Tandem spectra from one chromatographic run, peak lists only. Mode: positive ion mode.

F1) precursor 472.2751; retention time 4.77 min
  345.3105 = 17
  384.3981 = 32
  385.3535 = 19
  398.2822 = 21
  403.2163 = 100
  427.3300 = 19
  437.3467 = 19
  453.4592 = 45
  454.4731 = 97
  455.3798 = 34

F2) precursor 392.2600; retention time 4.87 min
  97.0479 = 24
  99.1074 = 24
  113.0623 = 32
  123.0695 = 45
  295.1895 = 46
  311.2673 = 61
  329.1432 = 100
  347.3028 = 24
  374.2571 = 95
  375.2398 = 35

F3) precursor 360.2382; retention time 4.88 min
  213.1912 = 18
  229.1054 = 20
  280.2379 = 15
  287.1860 = 17
  298.1503 = 100
  303.2824 = 16
  315.2817 = 22
  316.2799 = 73
  343.2227 = 76
  344.2929 = 45

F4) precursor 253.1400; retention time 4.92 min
  123.0268 = 11
  153.0876 = 5
  175.0784 = 5
  193.1277 = 10
  195.0815 = 21
  207.1157 = 8
  211.0957 = 6
  217.1234 = 9
  221.1536 = 13
  235.1252 = 100

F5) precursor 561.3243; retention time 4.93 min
  195.0813 = 30
  253.1705 = 62
  297.1721 = 22
  311.2003 = 96
  369.2557 = 92
  427.3226 = 55
  429.2798 = 46
  441.3356 = 26
  487.3728 = 100
  501.4614 = 20

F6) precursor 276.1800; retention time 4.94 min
  131.0842 = 9
  152.9192 = 3
  171.1412 = 3
  199.2552 = 2
  213.1059 = 5
  231.1559 = 5
  241.1966 = 10
  258.2005 = 13
  259.1200 = 100
  259.8912 = 3

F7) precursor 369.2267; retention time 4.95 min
  123.1040 = 14
  183.1468 = 15
  237.1131 = 30
  251.2035 = 13
  295.1112 = 65
  309.1724 = 36
  311.1894 = 34
  322.3067 = 19
  337.1418 = 16
  351.3293 = 100

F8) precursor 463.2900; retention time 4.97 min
  255.1876 = 33
  369.2276 = 42
  382.3343 = 31
  387.2899 = 42
  389.3110 = 50
  400.3669 = 40
  405.3133 = 42
  431.3004 = 36
  445.3546 = 100
  446.2513 = 73

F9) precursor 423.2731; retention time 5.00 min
  213.2395 = 7
  215.1852 = 12
  295.1665 = 6
  329.2975 = 13
  347.1786 = 100
  349.2622 = 12
  360.2573 = 14
  365.2383 = 49
  378.3714 = 8
  405.2759 = 36

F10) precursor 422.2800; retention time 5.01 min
  97.0694 = 16
  113.0455 = 37
  123.0587 = 25
  125.0430 = 29
  126.9459 = 21
  325.2934 = 46
  341.2910 = 17
  359.2874 = 37
  377.3877 = 30
  404.3151 = 100

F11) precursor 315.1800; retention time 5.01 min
  163.0727 = 100
  177.0884 = 15
  207.0988 = 12
  209.1147 = 10
  239.1252 = 41

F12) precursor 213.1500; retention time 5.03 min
  138.1483 = 13
  139.0905 = 9
  149.1974 = 7
  153.1079 = 29
  155.1634 = 17
  167.1336 = 31
  168.1663 = 20
  177.1513 = 10
  185.1620 = 100
  195.1232 = 92

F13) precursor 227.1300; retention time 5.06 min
  113.0388 = 7
  127.0354 = 6
  167.0820 = 28
  169.0484 = 43
  181.0798 = 9
  185.1736 = 13
  191.1772 = 15
  195.1336 = 5
  209.0872 = 100
  210.0626 = 5

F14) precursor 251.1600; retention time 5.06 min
  123.0731 = 59
  175.0979 = 9
  187.1292 = 13
  191.1076 = 18
  193.0634 = 14
  195.0722 = 7
  205.1146 = 9
  209.1202 = 23
  215.1350 = 27
  233.1226 = 100

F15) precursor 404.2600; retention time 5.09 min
  169.1525 = 19
  213.1000 = 13
  307.1206 = 14
  323.1708 = 26
  330.1537 = 14
  341.1702 = 100
  359.2703 = 26
  369.0247 = 12
  386.2804 = 42
  387.1986 = 37

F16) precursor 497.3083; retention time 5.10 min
  123.0804 = 4
  163.0726 = 18
  165.0883 = 36
  195.0987 = 100
  207.0991 = 8
  239.1251 = 33
  271.1514 = 7
  365.1934 = 7
  423.2356 = 7
  437.2520 = 8

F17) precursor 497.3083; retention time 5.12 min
  195.0310 = 44
  239.1191 = 48
  271.1504 = 100
  365.1546 = 21
  421.1771 = 83
  423.2459 = 25
  437.3124 = 36
  439.2322 = 84
  465.2195 = 68
  479.3104 = 45

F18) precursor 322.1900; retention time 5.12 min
  221.1865 = 26
  251.1124 = 81
  252.0754 = 22
  259.1802 = 18
  286.2515 = 18
  287.1208 = 70
  291.2242 = 22
  303.3196 = 18
  304.1648 = 100
  305.1790 = 41

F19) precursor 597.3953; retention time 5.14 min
  181.0256 = 16
  215.0518 = 31
  239.1113 = 10
  255.1014 = 12
  273.0709 = 30
  485.3140 = 13
  503.3004 = 74
  521.3027 = 100
  539.4838 = 24
  579.3802 = 9

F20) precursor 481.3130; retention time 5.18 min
  123.1661 = 10
  157.0870 = 16
  181.1178 = 6
  215.1048 = 11
  353.3066 = 4
  369.2570 = 23
  387.2231 = 58
  405.2600 = 100
  423.2896 = 54
  463.3543 = 15

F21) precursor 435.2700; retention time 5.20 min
  265.2618 = 29
  281.2043 = 68
  293.3026 = 57
  372.3354 = 34
  377.2640 = 40
  390.2915 = 25
  400.3471 = 27
  403.3488 = 49
  417.3884 = 100
  418.3318 = 35

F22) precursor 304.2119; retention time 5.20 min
  95.0853 = 39
  97.0648 = 44
  99.0442 = 47
  111.0806 = 50
  113.0596 = 91
  123.0802 = 100
  142.1227 = 92
  168.2009 = 43
  181.1347 = 40
  286.1751 = 36

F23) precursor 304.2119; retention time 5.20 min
  99.0979 = 15
  111.0419 = 10
  113.0376 = 10
  185.0050 = 11
  223.2793 = 14
  241.2763 = 28
  259.2867 = 100
  269.1939 = 13
  286.2831 = 66
  287.2278 = 44

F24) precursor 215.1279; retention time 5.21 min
  97.0597 = 38
  123.0892 = 18
  154.1644 = 12
  157.1119 = 9
  168.1808 = 11
  173.1259 = 10
  180.1069 = 23
  187.1713 = 16
  197.1240 = 100
  198.1158 = 24

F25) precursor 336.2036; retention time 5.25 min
  99.0604 = 16
  101.0653 = 11
  113.0534 = 11
  123.0535 = 14
  136.0781 = 19
  262.2230 = 17
  273.1788 = 32
  301.1746 = 22
  318.2114 = 100
  319.2670 = 34

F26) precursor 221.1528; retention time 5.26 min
  123.0524 = 7
  140.0947 = 7
  151.0633 = 11
  161.1407 = 51
  163.0918 = 27
  175.1291 = 12
  179.1263 = 33
  193.1208 = 6
  203.1059 = 100
  203.9298 = 5

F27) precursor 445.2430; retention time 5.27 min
  181.1004 = 23
  195.0776 = 40
  237.1544 = 14
  253.1432 = 45
  255.1542 = 23
  311.2157 = 16
  313.2184 = 75
  371.2775 = 100
  385.3137 = 72
  429.1602 = 13

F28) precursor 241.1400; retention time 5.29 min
  111.1008 = 19
  140.1367 = 9
  155.1562 = 5
  168.1744 = 4
  181.1799 = 5
  183.1653 = 4
  195.1711 = 9
  205.1874 = 11
  209.1748 = 10
  223.1823 = 100

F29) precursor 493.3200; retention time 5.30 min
  245.2509 = 13
  285.2374 = 23
  380.3163 = 20
  399.2489 = 24
  412.3244 = 18
  417.4067 = 24
  419.2443 = 23
  435.2370 = 100
  461.3776 = 19
  475.3474 = 65

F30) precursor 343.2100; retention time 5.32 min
  209.1656 = 15
  239.1817 = 15
  255.1672 = 26
  267.1462 = 13
  283.2145 = 19
  297.2317 = 14
  298.1770 = 35
  311.1881 = 22
  313.3279 = 20
  325.2634 = 100

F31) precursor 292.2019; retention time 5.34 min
  197.1884 = 4
  209.1713 = 49
  209.8380 = 5
  221.1530 = 100
  222.1638 = 33
  229.1413 = 7
  247.2321 = 7
  256.1917 = 4
  274.2576 = 50
  275.2552 = 15

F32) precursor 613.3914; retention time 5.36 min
  181.1087 = 29
  215.1176 = 29
  356.0920 = 28
  357.1189 = 34
  358.1104 = 37
  519.3420 = 53
  537.4577 = 100
  553.4024 = 16
  555.4340 = 44
  595.5035 = 29

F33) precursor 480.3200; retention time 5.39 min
  113.1161 = 33
  123.0465 = 50
  155.0560 = 25
  365.2470 = 98
  383.2687 = 32
  399.2827 = 100
  417.2576 = 88
  422.2475 = 35
  462.3143 = 85
  463.2675 = 36

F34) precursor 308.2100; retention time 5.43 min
  99.1151 = 9
  180.1321 = 13
  207.2039 = 6
  231.2168 = 7
  236.1759 = 7
  248.2220 = 8
  250.2325 = 18
  262.1194 = 9
  290.1960 = 100
  291.1964 = 10

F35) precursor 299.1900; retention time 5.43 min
  138.0910 = 7
  169.1786 = 12
  171.0322 = 10
  211.1490 = 11
  253.1608 = 43
  254.2119 = 10
  263.1714 = 19
  267.2086 = 9
  281.1136 = 100
  284.2499 = 7

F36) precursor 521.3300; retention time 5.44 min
  122.9989 = 10
  295.1745 = 10
  339.2032 = 22
  427.3410 = 10
  445.2374 = 29
  447.2752 = 15
  463.2843 = 14
  485.3647 = 100
  489.2431 = 39
  503.5352 = 35

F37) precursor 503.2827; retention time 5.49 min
  181.0834 = 23
  195.0989 = 44
  239.1251 = 21
  253.1409 = 56
  311.1826 = 54
  369.2243 = 18
  371.2068 = 21
  429.2456 = 38
  443.2980 = 17
  503.2799 = 100

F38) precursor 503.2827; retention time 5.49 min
  181.0540 = 19
  195.0997 = 53
  239.0945 = 19
  253.1442 = 62
  297.1449 = 16
  311.1824 = 66
  369.2616 = 32
  371.2024 = 46
  429.3070 = 100
  443.3618 = 41

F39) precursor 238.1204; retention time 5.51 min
  139.1532 = 4
  156.1315 = 100
  166.0986 = 6
  178.1893 = 5
  179.1369 = 4
  180.0560 = 20
  182.2096 = 3
  219.1821 = 10
  220.1263 = 25
  221.0956 = 4

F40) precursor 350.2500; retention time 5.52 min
  99.0805 = 6
  102.0914 = 7
  115.0754 = 6
  123.0803 = 6
  140.1433 = 25
  266.1495 = 16
  267.1362 = 6
  292.2020 = 100
  305.2047 = 5
  332.1986 = 16

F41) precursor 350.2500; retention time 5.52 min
  140.0882 = 7
  266.2323 = 8
  287.1879 = 17
  292.2004 = 100
  305.2350 = 7
  314.2223 = 8
  315.2403 = 8
  318.0583 = 7
  332.2390 = 74
  333.1544 = 16

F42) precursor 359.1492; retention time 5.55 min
  91.0426 = 21
  97.0500 = 11
  127.0244 = 27
  145.0008 = 18
  219.0782 = 8
  231.0653 = 8
  249.0826 = 32
  251.1297 = 100
  267.0970 = 51
  341.1956 = 47

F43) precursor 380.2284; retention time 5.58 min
  88.0843 = 18
  89.1014 = 6
  99.0753 = 3
  292.1984 = 5
  293.2734 = 11
  334.2488 = 12
  335.2763 = 100
  345.2932 = 7
  362.3006 = 28
  363.2060 = 9

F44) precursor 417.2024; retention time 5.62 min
  211.0676 = 12
  329.1705 = 26
  353.2114 = 18
  371.3736 = 24
  372.1599 = 24
  381.3557 = 13
  385.2178 = 14
  398.3760 = 27
  399.2570 = 100
  400.2589 = 20

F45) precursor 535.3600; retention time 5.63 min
  211.1254 = 61
  215.0808 = 53
  251.1705 = 63
  329.1624 = 58
  403.3177 = 45
  441.2765 = 50
  459.2013 = 100
  461.2873 = 77
  503.3070 = 62
  517.3417 = 86

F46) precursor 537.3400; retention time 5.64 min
  149.0448 = 79
  150.0437 = 23
  167.0556 = 24
  281.0515 = 46
  282.0514 = 58
  299.0620 = 91
  300.0623 = 100
  345.9767 = 37
  360.0276 = 23
  416.0380 = 47

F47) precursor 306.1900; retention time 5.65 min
  178.1308 = 10
  184.1614 = 13
  223.2200 = 17
  246.2420 = 10
  248.1916 = 24
  260.2285 = 15
  261.2450 = 10
  270.2900 = 16
  288.2390 = 100
  289.2014 = 41

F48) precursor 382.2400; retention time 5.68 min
  307.3795 = 4
  322.2416 = 7
  324.3079 = 7
  336.2563 = 9
  337.2311 = 16
  338.1957 = 5
  347.1466 = 15
  350.3658 = 29
  364.2210 = 100
  365.3336 = 29

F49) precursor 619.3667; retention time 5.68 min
  195.0990 = 21
  253.1410 = 32
  311.1828 = 46
  369.2246 = 45
  427.2667 = 56
  485.3081 = 27
  487.2869 = 18
  499.3237 = 18
  545.3293 = 32
  619.3666 = 100

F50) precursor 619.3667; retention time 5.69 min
  253.1819 = 27
  311.2166 = 57
  369.3030 = 89
  427.3686 = 92
  481.4075 = 20
  485.3963 = 57
  487.3609 = 43
  499.4194 = 50
  545.4206 = 100
  559.5338 = 31

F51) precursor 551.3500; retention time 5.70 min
  215.1261 = 24
  439.3251 = 29
  457.3775 = 36
  475.3273 = 58
  477.4353 = 35
  491.2678 = 28
  493.3924 = 100
  495.4382 = 26
  519.4308 = 52
  533.4245 = 81

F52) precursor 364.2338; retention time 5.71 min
  236.1030 = 4
  251.1027 = 3
  295.1877 = 3
  296.1909 = 3
  320.1969 = 14
  321.1998 = 100
  334.1745 = 3

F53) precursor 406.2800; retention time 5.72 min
  123.0636 = 26
  157.1737 = 28
  293.2960 = 22
  304.2017 = 100
  325.2162 = 27
  332.2534 = 23
  343.2441 = 74
  361.1900 = 75
  388.3277 = 97
  389.3074 = 63

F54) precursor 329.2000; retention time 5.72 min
  97.0986 = 19
  123.0165 = 46
  169.0887 = 24
  228.1794 = 28
  253.0044 = 18
  255.1342 = 24
  269.1776 = 31
  284.2079 = 20
  297.1722 = 56
  311.2729 = 100

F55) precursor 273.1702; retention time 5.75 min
  171.1225 = 49
  183.1653 = 8
  213.1040 = 11
  215.1272 = 6
  227.1328 = 6
  231.2036 = 5
  241.2097 = 6
  245.2207 = 7
  255.1670 = 67
  256.1332 = 100

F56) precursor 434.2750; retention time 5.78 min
  123.0362 = 29
  334.2773 = 31
  335.3249 = 64
  371.2474 = 50
  389.3339 = 60
  399.2668 = 42
  402.3318 = 32
  404.3331 = 39
  416.3392 = 100
  417.2869 = 54

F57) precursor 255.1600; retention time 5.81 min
  123.1542 = 20
  137.0488 = 22
  138.1227 = 11
  154.1149 = 9
  179.0976 = 12
  195.1560 = 57
  197.1268 = 10
  209.1285 = 19
  219.2454 = 11
  237.1350 = 100

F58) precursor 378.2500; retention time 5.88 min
  99.1103 = 25
  123.0494 = 12
  141.0666 = 8
  157.1551 = 9
  292.2049 = 79
  315.2332 = 12
  333.3391 = 19
  343.2097 = 10
  360.3738 = 100
  361.1927 = 91

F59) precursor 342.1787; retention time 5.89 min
  91.0475 = 17
  213.0570 = 11
  225.1664 = 17
  236.1366 = 14
  279.2293 = 27
  297.1773 = 98
  307.2563 = 38
  310.0934 = 19
  324.2090 = 81
  325.2010 = 100

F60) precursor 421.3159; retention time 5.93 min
  102.0725 = 7
  292.1893 = 3
  334.2357 = 17
  361.3404 = 5
  363.3478 = 4
  376.2932 = 100
  377.0440 = 4
  386.3182 = 4
  403.2663 = 16
  404.1355 = 6

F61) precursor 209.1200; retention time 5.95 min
  113.1468 = 4
  123.0704 = 33
  149.0526 = 33
  151.0659 = 9
  153.0717 = 5
  163.1439 = 8
  173.1577 = 5
  180.2146 = 7
  181.1966 = 22
  191.1480 = 100

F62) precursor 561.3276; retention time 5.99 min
  195.0590 = 22
  253.1471 = 42
  311.1570 = 51
  369.2325 = 63
  371.2298 = 19
  427.3204 = 24
  429.2767 = 69
  487.3289 = 100
  501.3901 = 92
  529.4139 = 21

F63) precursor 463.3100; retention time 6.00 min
  171.1617 = 55
  369.1573 = 36
  376.3755 = 22
  387.3160 = 30
  400.2933 = 23
  405.2791 = 50
  418.2765 = 39
  431.2970 = 25
  445.3614 = 100
  446.2360 = 38

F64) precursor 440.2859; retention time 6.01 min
  99.0191 = 10
  122.9450 = 12
  305.2142 = 19
  377.2595 = 10
  380.2411 = 10
  382.3478 = 11
  395.3079 = 17
  408.2043 = 17
  422.2317 = 100
  423.2276 = 58

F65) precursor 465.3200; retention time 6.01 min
  98.0966 = 4
  123.0801 = 2
  128.1066 = 5
  140.1432 = 4
  146.1177 = 3
  156.1382 = 100
  174.1487 = 92
  292.2016 = 8
  402.2390 = 6
  409.1162 = 4

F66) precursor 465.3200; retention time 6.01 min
  156.1214 = 24
  174.1293 = 50
  292.1814 = 49
  371.3361 = 5
  378.3890 = 7
  402.2872 = 10
  407.3085 = 17
  420.3304 = 10
  447.4042 = 100
  448.3907 = 7

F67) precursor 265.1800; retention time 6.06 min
  137.0973 = 11
  149.0986 = 10
  195.0968 = 15
  205.1082 = 10
  207.1201 = 13
  219.1452 = 16
  229.1135 = 10
  233.1443 = 40
  237.2149 = 10
  247.1522 = 100

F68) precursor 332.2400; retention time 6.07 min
  113.0361 = 38
  123.0688 = 16
  151.0770 = 35
  169.1151 = 100
  258.1814 = 36
  269.1767 = 25
  276.1573 = 8
  287.0538 = 34
  314.2696 = 57
  315.1818 = 44

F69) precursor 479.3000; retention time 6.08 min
  142.0546 = 18
  160.0601 = 35
  365.2845 = 17
  366.2989 = 41
  392.3270 = 33
  403.2825 = 27
  415.2610 = 23
  421.2768 = 34
  447.3072 = 32
  461.3219 = 100

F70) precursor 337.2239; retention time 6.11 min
  226.1530 = 6
  236.1519 = 3
  254.0891 = 15
  292.2141 = 6
  293.1964 = 43
  306.2147 = 4
  310.2299 = 3
  320.2281 = 25
  321.2102 = 100
  321.9883 = 2

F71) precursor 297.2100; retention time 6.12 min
  196.0571 = 77
  219.1174 = 15
  223.1201 = 9
  237.1452 = 27
  239.1925 = 11
  253.1606 = 13
  261.2059 = 11
  265.1679 = 68
  279.1593 = 100
  280.1157 = 7

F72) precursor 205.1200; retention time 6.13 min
  122.9973 = 7
  145.1184 = 3
  147.1056 = 15
  149.1584 = 15
  159.2075 = 12
  161.1516 = 15
  163.1261 = 43
  177.1280 = 32
  187.1307 = 100
  187.8119 = 17

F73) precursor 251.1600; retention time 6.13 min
  123.0639 = 36
  140.0701 = 7
  149.0765 = 7
  187.1208 = 7
  191.0941 = 18
  193.0948 = 9
  205.1213 = 10
  209.1425 = 12
  215.1020 = 14
  233.1373 = 100

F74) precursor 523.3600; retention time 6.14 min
  181.1562 = 22
  306.7947 = 22
  350.6911 = 23
  411.2036 = 45
  429.2953 = 35
  447.2425 = 82
  465.4369 = 43
  482.8194 = 56
  491.2677 = 22
  505.2725 = 100

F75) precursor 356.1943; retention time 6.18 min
  138.0687 = 19
  258.2026 = 34
  293.2552 = 29
  297.1966 = 15
  300.1850 = 21
  311.2679 = 47
  321.2556 = 21
  324.3355 = 17
  338.2558 = 96
  339.2211 = 100

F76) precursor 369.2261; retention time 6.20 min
  123.0327 = 17
  169.1706 = 15
  237.1704 = 19
  295.1773 = 31
  309.2036 = 23
  311.2154 = 28
  337.2390 = 60
  351.2823 = 100
  352.2138 = 24
  354.3156 = 22

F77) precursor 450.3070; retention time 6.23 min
  123.0275 = 24
  335.2466 = 17
  369.3975 = 17
  386.3609 = 15
  387.2740 = 60
  391.4232 = 24
  392.3045 = 100
  405.3005 = 39
  432.4553 = 65
  433.3713 = 21

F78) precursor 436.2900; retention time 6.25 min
  102.1173 = 10
  292.3427 = 17
  337.1488 = 8
  373.2144 = 63
  378.2528 = 14
  390.3552 = 10
  391.2910 = 100
  401.2813 = 10
  418.3018 = 73
  419.2682 = 30

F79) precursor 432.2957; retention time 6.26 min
  123.0840 = 12
  351.3432 = 23
  359.2831 = 15
  369.2715 = 60
  372.3044 = 14
  387.2507 = 68
  397.3154 = 28
  400.3681 = 14
  414.2782 = 72
  415.2679 = 100

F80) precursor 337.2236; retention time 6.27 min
  123.0801 = 3
  136.0522 = 5
  137.0960 = 3
  252.1342 = 39
  253.1373 = 100
  265.1778 = 3
  292.2017 = 14
  309.1989 = 6
  319.1850 = 20
  320.1968 = 3

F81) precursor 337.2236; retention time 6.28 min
  179.1538 = 4
  252.1286 = 14
  253.1035 = 35
  277.1839 = 4
  279.1807 = 5
  292.2001 = 16
  301.1738 = 3
  309.2214 = 14
  319.2052 = 100
  320.1999 = 70

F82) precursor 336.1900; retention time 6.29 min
  252.1597 = 55
  308.2348 = 19
  318.2406 = 100
  319.0704 = 5

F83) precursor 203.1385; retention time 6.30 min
  74.0360 = 86
  112.0396 = 16
  113.1289 = 9
  133.0260 = 8
  140.0323 = 13
  155.0785 = 100
  161.1429 = 13
  170.0891 = 14
  175.1960 = 17
  185.1331 = 26

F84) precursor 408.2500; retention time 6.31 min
  143.1119 = 4
  292.2001 = 100
  292.8655 = 9
  332.2772 = 27
  360.2854 = 12
  361.2701 = 6
  362.2562 = 6
  363.2916 = 5
  390.3083 = 8
  391.2417 = 5

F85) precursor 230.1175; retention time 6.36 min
  141.1680 = 5
  156.1573 = 20
  183.1913 = 6
  186.1758 = 4
  195.2361 = 31
  198.2363 = 66
  202.2145 = 8
  212.2660 = 97
  213.1854 = 100
  214.1263 = 4

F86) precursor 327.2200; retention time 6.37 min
  177.1075 = 16
  253.2585 = 18
  267.2191 = 33
  271.1610 = 100
  281.2331 = 15
  282.2462 = 16
  291.3139 = 21
  295.2350 = 44
  309.2206 = 100
  310.2725 = 14

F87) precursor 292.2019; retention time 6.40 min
  153.1336 = 8
  208.2210 = 8
  209.1072 = 56
  215.1848 = 7
  248.2440 = 11
  250.2819 = 8
  256.2195 = 15
  260.2228 = 9
  274.2047 = 100
  275.1667 = 15

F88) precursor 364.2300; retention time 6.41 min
  140.1434 = 9
  224.1869 = 8
  250.2031 = 3
  251.1972 = 3
  292.2020 = 4
  346.2489 = 100

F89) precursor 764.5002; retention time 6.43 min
  199.0435 = 25
  225.0818 = 4
  331.1808 = 12
  375.2187 = 5
  419.2358 = 3
  507.3100 = 4
  577.4579 = 6
  595.3774 = 7
  665.5408 = 10
  683.4559 = 100

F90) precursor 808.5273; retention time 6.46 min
  199.0775 = 23
  225.2011 = 3
  331.2888 = 11
  375.3071 = 4
  551.4636 = 3
  621.4446 = 5
  639.5336 = 7
  709.5079 = 12
  727.5286 = 100
  728.1628 = 4

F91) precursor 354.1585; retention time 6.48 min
  164.0685 = 11
  222.1380 = 12
  241.1933 = 19
  280.1579 = 8
  309.2392 = 7
  318.2432 = 9
  335.3062 = 8
  336.2234 = 100
  337.2754 = 11
  354.1575 = 26

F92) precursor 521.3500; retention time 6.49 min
  122.9831 = 21
  181.1143 = 32
  215.0841 = 91
  409.3312 = 37
  427.2983 = 33
  445.3191 = 85
  463.2780 = 100
  476.3025 = 25
  489.3655 = 35
  503.4475 = 88

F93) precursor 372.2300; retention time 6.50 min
  269.1882 = 4
  288.1133 = 99
  289.0880 = 5
  309.1689 = 26
  312.1541 = 4
  326.2273 = 4
  327.1922 = 47
  330.2418 = 3
  354.1522 = 100
  355.1805 = 47

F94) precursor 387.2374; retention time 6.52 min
  105.0699 = 100
  123.0418 = 7
  181.0836 = 6
  271.0939 = 5
  302.1868 = 9
  303.1899 = 5
  312.1707 = 21
  313.1761 = 6
  358.2492 = 16
  359.2521 = 13

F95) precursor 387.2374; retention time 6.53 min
  105.0561 = 82
  263.0577 = 19
  271.1544 = 31
  281.0937 = 38
  324.2379 = 26
  327.2658 = 20
  342.1898 = 35
  355.2166 = 21
  369.2806 = 100
  370.2150 = 53

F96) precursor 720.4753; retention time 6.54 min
  199.0914 = 27
  331.2047 = 10
  375.1558 = 7
  533.4528 = 5
  551.4413 = 7
  621.4254 = 11
  638.6742 = 6
  639.4443 = 100
  702.6141 = 5
  703.4910 = 5

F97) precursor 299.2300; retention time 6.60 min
  167.1641 = 16
  197.0881 = 15
  198.0663 = 29
  239.1594 = 22
  243.0932 = 16
  253.1665 = 17
  254.2018 = 35
  267.1973 = 37
  281.1366 = 100
  282.1451 = 18

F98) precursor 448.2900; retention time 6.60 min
  123.0251 = 4
  265.1589 = 4
  283.0899 = 100
  367.2244 = 7
  374.2697 = 4
  384.3416 = 4
  385.2419 = 36
  403.1008 = 75
  430.3187 = 15
  431.2250 = 9

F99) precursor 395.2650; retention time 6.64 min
  319.2411 = 12
  349.3861 = 7
  350.2367 = 100
  350.8663 = 5
  377.3230 = 9
  378.3159 = 21

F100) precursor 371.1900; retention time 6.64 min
  255.1200 = 4
  283.1873 = 3
  287.0983 = 3
  326.1627 = 100
  354.1582 = 18

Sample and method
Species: Homo sapiens
Acquired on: LTQ Orbitrap Velos
Time: 36 h
Treatment: mock infection
Method: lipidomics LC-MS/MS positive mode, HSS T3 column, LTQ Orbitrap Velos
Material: primary human airway epithelial cells
Data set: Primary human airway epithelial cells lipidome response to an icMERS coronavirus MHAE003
